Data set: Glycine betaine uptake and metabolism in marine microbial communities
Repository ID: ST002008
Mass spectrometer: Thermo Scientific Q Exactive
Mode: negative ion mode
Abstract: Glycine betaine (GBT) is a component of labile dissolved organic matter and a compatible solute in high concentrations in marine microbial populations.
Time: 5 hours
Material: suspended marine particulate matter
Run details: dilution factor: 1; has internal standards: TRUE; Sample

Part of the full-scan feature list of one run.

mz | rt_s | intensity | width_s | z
120.0193 | 999 | 7.2e4 | 8 | -
63.9995 | 1000 | 1.4e5 | 14 | -
117.0183 | 1001 | 1.2e5 | 32 | -
232.9241 | 1001 | 1.2e5 | 16 | -
61.0166 | 1002 | 7.4e5 | 5 | -
61.0044 | 1002 | 3.1e5 | 10 | -
201.0779 | 1002 | 1.6e5 | 14 | -
61.9984 | 1005 | 2.1e5 | 11 | -
105.9348 | 1005 | 9.9e4 | 25 | -
265.9104 | 1008 | 1.9e5 | 53 | -
96.9687 | 1008 | 1.2e5 | 26 | -
65.9972 | 1009 | 3.0e5 | 14 | -
80.0106 | 1009 | 1.1e5 | 11 | -
227.9962 | 1010 | 1.5e5 | 9 | -
293.1762 | 1010 | 9.8e4 | 8 | -
101.0233 | 1010 | 9.2e4 | 4 | -
92.0243 | 1011 | 7.6e5 | 16 | -
163.0618 | 1011 | 6.2e5 | 25 | -
121.0509 | 1011 | 6.1e5 | 17 | -
120.0557 | 1011 | 6.0e5 | 16 | -
171.0669 | 1011 | 5.8e5 | 15 | -
130.0401 | 1011 | 5.7e5 | 9 | -
150.0664 | 1011 | 5.3e5 | 17 | -
118.0400 | 1011 | 5.0e5 | 16 | -
133.0510 | 1011 | 4.8e5 | 16 | -
175.0619 | 1011 | 4.5e5 | 29 | -
147.0668 | 1011 | 3.4e5 | 16 | -
187.0621 | 1011 | 3.3e5 | 22 | -
138.0663 | 1011 | 2.8e5 | 19 | -
172.0623 | 1011 | 2.4e5 | 16 | -
146.0351 | 1011 | 2.0e5 | 15 | -
146.0715 | 1011 | 2.0e5 | 12 | -
184.0622 | 1011 | 1.9e5 | 11 | -
119.0241 | 1011 | 1.7e5 | 31 | -
133.0398 | 1011 | 1.6e5 | 23 | -
110.0430 | 1011 | 1.2e5 | 11 | -
115.0390 | 1012 | 1.6e5 | 32 | -
92.0494 | 1012 | 1.6e5 | 24 | -
149.0460 | 1013 | 2.3e5 | 18 | -
96.0556 | 1013 | 1.6e5 | 32 | -
72.0079 | 1013 | 1.3e5 | 19 | -
174.0667 | 1013 | 1.1e5 | 15 | -
76.9688 | 1013 | 8.8e4 | 6 | -
107.0360 | 1014 | 6.5e5 | 7 | -
257.9212 | 1014 | 1.1e5 | 4 | -
122.0349 | 1015 | 6.6e5 | 15 | -
108.0192 | 1015 | 6.5e5 | 12 | -
134.0351 | 1015 | 6.1e5 | 26 | -
82.0286 | 1015 | 5.3e5 | 10 | -
95.0240 | 1015 | 5.2e5 | 8 | -
90.0086 | 1015 | 4.9e5 | 13 | -
110.0349 | 1015 | 4.3e5 | 21 | -
121.0397 | 1015 | 3.9e5 | 11 | -
124.0506 | 1015 | 3.1e5 | 13 | -
93.0083 | 1015 | 2.9e5 | 12 | -
161.0461 | 1015 | 2.9e5 | 11 | -
160.0509 | 1015 | 2.6e5 | 14 | -
97.0396 | 1015 | 2.5e5 | 11 | -
125.0346 | 1015 | 2.5e5 | 14 | -
173.0826 | 1015 | 2.3e5 | 25 | -
216.0888 | 1015 | 2.1e5 | 28 | -
113.0345 | 1015 | 2.0e5 | 11 | -
116.0243 | 1015 | 1.9e5 | 10 | -
152.0457 | 1015 | 1.9e5 | 13 | -
135.0555 | 1015 | 1.7e5 | 9 | -
166.0615 | 1015 | 1.7e5 | 21 | -
225.0893 | 1015 | 1.6e5 | 8 | -
100.0393 | 1015 | 1.1e5 | 42 | -
135.9442 | 1016 | 2.1e5 | 85 | -
339.9046 | 1016 | 1.6e5 | 34 | -
173.0462 | 1017 | 1.8e5 | 25 | -
89.0133 | 1017 | 1.8e5 | 10 | -
114.9352 | 1017 | 1.6e5 | 40 | -
188.0573 | 1017 | 1.3e5 | 17 | -
165.0186 | 1017 | 1.2e5 | 20 | -
61.0018 | 1018 | 6.8e5 | 5 | -
177.0775 | 1018 | 2.4e5 | 17 | -
123.9010 | 1018 | 1.3e5 | 17 | -
134.0715 | 1019 | 1.8e5 | 8 | -
76.9688 | 1019 | 1.4e5 | 6 | -
135.0303 | 1019 | 1.2e5 | 7 | -
80.0105 | 1019 | 1.1e5 | 7 | -
166.0536 | 1019 | 1.0e5 | 17 | -
171.1384 | 1020 | 1.1e5 | 34 | -
141.0005 | 1020 | 9.4e4 | 12 | -
61.0098 | 1021 | 1.8e5 | 20 | -
111.0189 | 1021 | 9.7e4 | 6 | -
256.9468 | 1022 | 1.0e5 | 14 | -
61.9981 | 1023 | 1.9e5 | 7 | -
101.0233 | 1023 | 9.9e4 | 8 | -
132.9834 | 1024 | 4.0e5 | 94 | -
61.0037 | 1024 | 2.9e5 | 13 | -
133.9841 | 1024 | 1.5e5 | 26 | -
60.9786 | 1025 | 2.3e5 | 29 | -
222.9300 | 1025 | 8.0e4 | 8 | -
61.0267 | 1026 | 2.5e5 | 19 | -
227.9994 | 1026 | 2.0e5 | 48 | -
84.0079 | 1026 | 1.7e5 | 56 | -
138.0187 | 1027 | 9.9e4 | 10 | -
63.9995 | 1030 | 1.4e5 | 11 | -
146.0715 | 1030 | 1.1e5 | 9 | -
166.0615 | 1030 | 9.2e4 | 4 | -
61.0174 | 1031 | 4.1e5 | 13 | -
253.9028 | 1033 | 1.4e5 | 8 | -
105.9347 | 1034 | 9.2e4 | 11 | -
164.0821 | 1035 | 1.0e5 | 17 | -
245.9140 | 1035 | 8.2e4 | 9 | -
122.0349 | 1036 | 6.5e5 | 7 | -
107.0240 | 1036 | 4.4e5 | 7 | -
125.0346 | 1036 | 2.8e5 | 4 | -
146.0351 | 1036 | 2.0e5 | 9 | -
100.0393 | 1036 | 1.7e5 | 69 | -
107.0372 | 1036 | 1.5e5 | 5 | -
76.9868 | 1036 | 1.3e5 | 5 | -
131.0353 | 1037 | 6.3e5 | 7 | -
66.0086 | 1037 | 5.7e5 | 7 | -
65.9973 | 1037 | 3.4e5 | 8 | -
90.0086 | 1037 | 3.3e5 | 5 | -
111.0553 | 1037 | 3.1e5 | 6 | -
149.0460 | 1037 | 2.6e5 | 8 | -
216.0888 | 1037 | 1.9e5 | 12 | -
133.0398 | 1037 | 1.8e5 | 6 | -
214.0803 | 1037 | 1.7e5 | 25 | -
152.0457 | 1037 | 1.6e5 | 11 | -
94.0287 | 1037 | 1.5e5 | 11 | -
150.0300 | 1037 | 1.4e5 | 11 | -
184.0622 | 1037 | 1.2e5 | 9 | -
133.0591 | 1037 | 1.2e5 | 9 | -
96.0556 | 1037 | 1.2e5 | 5 | -
178.0617 | 1037 | 1.2e5 | 8 | -
213.0884 | 1037 | 1.1e5 | 8 | -
108.0192 | 1039 | 3.6e5 | 7 | -
61.0270 | 1039 | 2.3e5 | 14 | -
134.0715 | 1039 | 1.6e5 | 10 | -
214.9334 | 1039 | 1.0e5 | 22 | -
122.9665 | 1039 | 8.8e4 | 8 | -
141.0005 | 1040 | 9.0e4 | 9 | -
60.8696 | 1042 | 6.2e5 | 18 | -
69.0081 | 1042 | 1.3e5 | 15 | -
210.0591 | 1043 | 2.7e5 | 25 | -
96.0081 | 1044 | 1.2e5 | 9 | -
101.0233 | 1048 | 1.1e5 | 15 | -
134.9809 | 1049 | 1.4e5 | 5 | -
172.0623 | 1049 | 3.1e5 | 10 | -
185.0826 | 1049 | 1.7e5 | 16 | -
174.0666 | 1049 | 1.5e5 | 18 | -
265.9103 | 1050 | 1.8e5 | 28 | -
173.9771 | 1050 | 8.2e4 | 6 | -
61.0269 | 1051 | 2.9e5 | 22 | -
61.0043 | 1051 | 2.8e5 | 20 | -
228.0888 | 1051 | 1.5e5 | 15 | -
133.9841 | 1051 | 1.0e5 | 6 | -
196.0624 | 1052 | 1.9e5 | 11 | -
193.0726 | 1052 | 1.5e5 | 6 | -
61.0174 | 1053 | 5.6e5 | 7 | -
96.0080 | 1053 | 1.6e5 | 25 | -
158.0352 | 1053 | 1.5e5 | 8 | -
158.0465 | 1053 | 1.1e5 | 7 | -
155.0356 | 1053 | 9.7e4 | 12 | -
129.0911 | 1054 | 1.5e5 | 18 | -
203.0934 | 1054 | 1.4e5 | 8 | -
164.0823 | 1055 | 1.1e5 | 8 | -
232.0840 | 1055 | 9.2e4 | 10 | -
248.9223 | 1056 | 1.3e5 | 13 | -
123.9010 | 1056 | 1.3e5 | 24 | -
304.9206 | 1056 | 1.0e5 | 11 | -
134.9810 | 1057 | 1.0e5 | 4 | -
61.0017 | 1059 | 7.7e5 | 5 | -
157.0116 | 1059 | 9.5e4 | 5 | -
102.0549 | 1059 | 8.5e4 | 8 | -
66.0085 | 1060 | 5.8e5 | 8 | -
138.0301 | 1060 | 1.3e5 | 8 | -
73.0283 | 1061 | 2.3e5 | 25 | -
105.9348 | 1061 | 1.3e5 | 41 | -
80.0106 | 1061 | 1.0e5 | 7 | -
67.0290 | 1062 | 2.0e5 | 20 | -
112.9845 | 1062 | 1.2e5 | 7 | -
88.0028 | 1062 | 1.1e5 | 14 | -
101.0233 | 1063 | 1.3e5 | 8 | -
96.9686 | 1064 | 1.8e5 | 43 | -
198.0780 | 1065 | 4.2e5 | 8 | -
190.0730 | 1065 | 3.3e5 | 30 | -
184.0623 | 1065 | 2.9e5 | 21 | -
108.0386 | 1065 | 2.4e5 | 20 | -
135.0303 | 1065 | 1.6e5 | 8 | -
117.0188 | 1065 | 1.3e5 | 29 | -
133.9841 | 1065 | 9.8e4 | 8 | -
61.0174 | 1065 | 4.2e5 | 8 | -
61.0269 | 1065 | 3.1e5 | 11 | -
157.0116 | 1065 | 1.1e5 | 8 | -
165.0186 | 1065 | 9.7e4 | 13 | -
227.9993 | 1066 | 2.0e5 | 23 | -
210.0783 | 1066 | 1.9e5 | 31 | -
179.0568 | 1066 | 1.8e5 | 13 | -
171.1384 | 1066 | 1.4e5 | 40 | -
88.0392 | 1066 | 1.0e5 | 8 | -
166.0535 | 1066 | 8.7e4 | 5 | -
159.0669 | 1068 | 7.3e5 | 8 | -
133.0510 | 1068 | 7.3e5 | 8 | -
150.0665 | 1068 | 7.2e5 | 8 | -
175.0619 | 1068 | 6.7e5 | 19 | -
95.0240 | 1068 | 5.9e5 | 12 | -
162.0665 | 1068 | 5.8e5 | 8 | -
186.0780 | 1068 | 5.7e5 | 13 | -
123.0554 | 1068 | 5.6e5 | 17 | -
107.0240 | 1068 | 5.4e5 | 11 | -
108.0192 | 1068 | 5.0e5 | 7 | -
149.0460 | 1068 | 4.7e5 | 15 | -
147.0667 | 1068 | 4.5e5 | 13 | -
93.0083 | 1068 | 4.5e5 | 14 | -
121.0397 | 1068 | 4.2e5 | 30 | -
187.0620 | 1068 | 4.2e5 | 4 | -
216.0889 | 1068 | 3.8e5 | 16 | -
202.0731 | 1068 | 3.7e5 | 24 | -
146.0715 | 1068 | 3.4e5 | 25 | -
138.0663 | 1068 | 3.4e5 | 13 | -
135.0554 | 1068 | 3.4e5 | 8 | -
173.0826 | 1068 | 3.2e5 | 12 | -
164.0458 | 1068 | 3.1e5 | 6 | -
116.0244 | 1068 | 3.1e5 | 18 | -
119.0241 | 1068 | 3.1e5 | 12 | -
201.0777 | 1068 | 3.0e5 | 15 | -
152.0457 | 1068 | 2.7e5 | 19 | -
150.0300 | 1068 | 2.6e5 | 20 | -
134.0715 | 1068 | 2.4e5 | 14 | -
191.0569 | 1068 | 2.3e5 | 15 | -
188.0573 | 1068 | 2.2e5 | 7 | -
156.0559 | 1068 | 1.9e5 | 20 | -
96.0556 | 1068 | 1.9e5 | 14 | -
123.0189 | 1068 | 1.7e5 | 21 | -
113.0345 | 1068 | 1.5e5 | 19 | -
191.0934 | 1068 | 1.5e5 | 21 | -
151.0504 | 1068 | 1.2e5 | 9 | -
253.9028 | 1070 | 1.9e5 | 9 | -
60.8696 | 1071 | 5.1e5 | 7 | -
61.0038 | 1072 | 2.4e5 | 15 | -
108.0192 | 1073 | 4.5e5 | 6 | -
94.0287 | 1073 | 2.3e5 | 23 | -
225.0893 | 1073 | 1.5e5 | 12 | -
129.0912 | 1075 | 9.6e4 | 8 | -
160.0508 | 1076 | 4.2e5 | 8 | -
119.0605 | 1076 | 2.5e5 | 5 | -
89.0134 | 1076 | 1.8e5 | 6 | -
162.9593 | 1076 | 1.2e5 | 8 | -
138.0188 | 1077 | 1.5e5 | 51 | -
80.0105 | 1077 | 1.5e5 | 7 | -
133.9841 | 1077 | 1.0e5 | 13 | -
339.9046 | 1078 | 1.2e5 | 7 | -
256.9111 | 1080 | 1.9e5 | 23 | -
214.9336 | 1081 | 1.4e5 | 10 | -
134.9809 | 1081 | 1.3e5 | 38 | -
256.9468 | 1081 | 1.1e5 | 18 | -
61.0359 | 1082 | 3.2e5 | 77 | -
215.0739 | 1082 | 2.0e5 | 21 | -
200.0938 | 1082 | 8.6e4 | 6 | -
227.9990 | 1083 | 1.3e5 | 6 | -
133.0591 | 1083 | 1.1e5 | 12 | -
142.0402 | 1083 | 8.4e4 | 7 | -
201.0779 | 1084 | 2.4e5 | 10 | -
265.9104 | 1084 | 1.6e5 | 7 | -
174.0666 | 1084 | 1.5e5 | 8 | -
178.0617 | 1084 | 1.1e5 | 7 | -
61.0098 | 1085 | 1.8e5 | 8 | -
117.0183 | 1085 | 1.3e5 | 13 | -
89.0134 | 1086 | 1.9e5 | 18 | -
184.0623 | 1086 | 1.6e5 | 27 | -
61.0175 | 1087 | 4.9e5 | 8 | -
135.0555 | 1087 | 2.1e5 | 7 | -
157.0115 | 1088 | 1.2e5 | 7 | -
112.9846 | 1088 | 1.2e5 | 12 | -
112.9981 | 1088 | 1.1e5 | 14 | -
115.0390 | 1089 | 1.5e5 | 12 | -
227.9952 | 1090 | 2.1e5 | 100 | -
249.9704 | 1090 | 1.3e5 | 14 | -
60.8695 | 1091 | 6.6e5 | 13 | -
165.0187 | 1092 | 1.3e5 | 31 | -
96.0080 | 1093 | 1.9e5 | 16 | -
102.0549 | 1094 | 1.0e5 | 6 | -
61.0019 | 1095 | 4.6e5 | 6 | -
72.0079 | 1095 | 2.3e5 | 30 | -
256.9110 | 1095 | 1.5e5 | 13 | -
110.0349 | 1096 | 4.9e5 | 12 | -
98.0348 | 1096 | 1.4e5 | 10 | -
66.0086 | 1097 | 6.4e5 | 8 | -
99.0188 | 1097 | 3.7e5 | 6 | -
69.0082 | 1097 | 2.5e5 | 11 | -
76.0028 | 1097 | 2.5e5 | 8 | -
110.0430 | 1097 | 1.8e5 | 23 | -
165.0775 | 1097 | 1.6e5 | 13 | -
80.0105 | 1097 | 1.4e5 | 22 | -
338.8962 | 1097 | 1.2e5 | 13 | -
141.0006 | 1097 | 8.5e4 | 8 | -
107.0240 | 1098 | 6.2e5 | 11 | -
65.9972 | 1098 | 4.7e5 | 13 | -
76.9868 | 1098 | 3.6e5 | 8 | -
67.0290 | 1098 | 2.9e5 | 10 | -
152.0457 | 1098 | 2.8e5 | 9 | -
113.0346 | 1098 | 2.6e5 | 13 | -
174.0667 | 1098 | 2.4e5 | 10 | -
84.0192 | 1098 | 2.2e5 | 8 | -
210.0783 | 1098 | 2.1e5 | 12 | -
140.0456 | 1098 | 2.1e5 | 18 | -
94.0287 | 1098 | 2.0e5 | 10 | -
134.0714 | 1098 | 1.9e5 | 19 | -
146.0351 | 1098 | 1.8e5 | 28 | -
139.0503 | 1098 | 1.8e5 | 10 | -
164.0823 | 1098 | 1.7e5 | 9 | -
191.0933 | 1098 | 1.7e5 | 12 | -
107.0372 | 1098 | 1.6e5 | 7 | -
185.0827 | 1098 | 1.6e5 | 12 | -
133.0591 | 1098 | 1.5e5 | 7 | -
135.0302 | 1098 | 1.5e5 | 10 | -
151.0617 | 1098 | 1.4e5 | 12 | -
225.0892 | 1098 | 1.3e5 | 23 | -
108.0385 | 1098 | 1.3e5 | 9 | -
200.0938 | 1098 | 1.2e5 | 15 | -
123.9009 | 1099 | 9.6e4 | 8 | -
198.0781 | 1100 | 3.2e5 | 18 | -
164.0458 | 1100 | 2.5e5 | 14 | -
188.0572 | 1100 | 1.6e5 | 9 | -
123.0190 | 1100 | 1.5e5 | 19 | -
200.0572 | 1100 | 1.4e5 | 10 | -
138.0299 | 1100 | 1.3e5 | 24 | -
171.1384 | 1100 | 1.2e5 | 24 | -
117.0190 | 1100 | 1.1e5 | 9 | -
61.0052 | 1101 | 2.2e5 | 23 | -
157.0115 | 1101 | 1.3e5 | 9 | -
191.0570 | 1103 | 1.9e5 | 22 | -
213.0889 | 1103 | 1.1e5 | 13 | -
249.9703 | 1105 | 1.4e5 | 24 | -
215.0740 | 1107 | 1.8e5 | 56 | -
61.0270 | 1108 | 3.4e5 | 16 | -
138.0187 | 1108 | 1.5e5 | 40 | -
238.9486 | 1109 | 2.3e5 | 57 | -
265.9105 | 1109 | 1.5e5 | 35 | -
121.0397 | 1112 | 6.5e5 | 8 | -
93.0083 | 1112 | 5.2e5 | 22 | -
161.0461 | 1112 | 3.9e5 | 12 | -
150.0301 | 1112 | 3.1e5 | 13 | -
140.0457 | 1112 | 2.9e5 | 11 | -
166.0615 | 1112 | 2.7e5 | 17 | -
164.0458 | 1112 | 2.7e5 | 8 | -
216.0889 | 1112 | 2.6e5 | 51 | -
120.0193 | 1112 | 2.5e5 | 10 | -
137.0459 | 1112 | 2.4e5 | 8 | -
123.0190 | 1112 | 2.4e5 | 14 | -
84.0192 | 1112 | 2.3e5 | 14 | -
160.0622 | 1112 | 2.3e5 | 10 | -
113.0346 | 1112 | 2.3e5 | 9 | -
112.0393 | 1112 | 1.8e5 | 8 | -
191.0934 | 1112 | 1.8e5 | 8 | -
176.0460 | 1112 | 1.6e5 | 11 | -
204.0888 | 1112 | 1.6e5 | 14 | -
100.0029 | 1112 | 1.5e5 | 36 | -
101.0345 | 1112 | 1.5e5 | 22 | -
177.0413 | 1112 | 9.8e4 | 7 | -
110.0349 | 1113 | 7.0e5 | 9 | -
111.0553 | 1113 | 5.1e5 | 8 | -
177.0775 | 1113 | 3.8e5 | 8 | -
95.0240 | 1114 | 7.1e5 | 19 | -
124.0506 | 1114 | 6.1e5 | 9 | -
138.0663 | 1114 | 5.0e5 | 10 | -
76.0028 | 1114 | 4.7e5 | 8 | -
97.0396 | 1114 | 4.3e5 | 10 | -
69.0082 | 1114 | 3.4e5 | 15 | -
67.0290 | 1114 | 3.4e5 | 29 | -
96.0080 | 1114 | 2.4e5 | 14 | -
134.0715 | 1114 | 2.2e5 | 17 | -
94.0287 | 1114 | 2.1e5 | 17 | -
96.0556 | 1114 | 2.0e5 | 10 | -
188.0573 | 1114 | 1.8e5 | 14 | -
135.0303 | 1114 | 1.7e5 | 9 | -
225.0893 | 1114 | 1.6e5 | 25 | -
164.0823 | 1114 | 1.6e5 | 16 | -
108.0385 | 1114 | 1.5e5 | 18 | -
115.0139 | 1114 | 1.5e5 | 7 | -
105.0447 | 1114 | 7.1e5 | 12 | -
158.0464 | 1114 | 1.7e5 | 19 | -
236.9148 | 1114 | 1.1e5 | 8 | -
159.0669 | 1115 | 6.3e5 | 16 | -
149.0460 | 1115 | 4.8e5 | 11 | -
132.9834 | 1115 | 4.5e5 | 61 | -
133.0591 | 1115 | 1.6e5 | 7 | -
161.0826 | 1115 | 1.4e5 | 12 | -
174.0666 | 1115 | 1.4e5 | 5 | -
110.0236 | 1115 | 1.4e5 | 10 | -
142.0402 | 1115 | 1.1e5 | 9 | -
162.0665 | 1116 | 4.4e5 | 14 | -
190.0730 | 1116 | 2.4e5 | 26 | -
88.0028 | 1116 | 1.6e5 | 21 | -
135.0190 | 1116 | 1.4e5 | 11 | -
123.9011 | 1116 | 9.7e4 | 8 | -
60.8696 | 1117 | 7.2e5 | 9 | -
112.9982 | 1119 | 1.7e5 | 30 | -
129.0911 | 1120 | 1.1e5 | 9 | -
108.0556 | 1121 | 1.9e5 | 16 | -
214.9334 | 1121 | 1.4e5 | 38 | -
98.0348 | 1121 | 1.4e5 | 7 | -
60.9786 | 1122 | 2.9e5 | 18 | -
105.9348 | 1122 | 1.0e5 | 14 | -
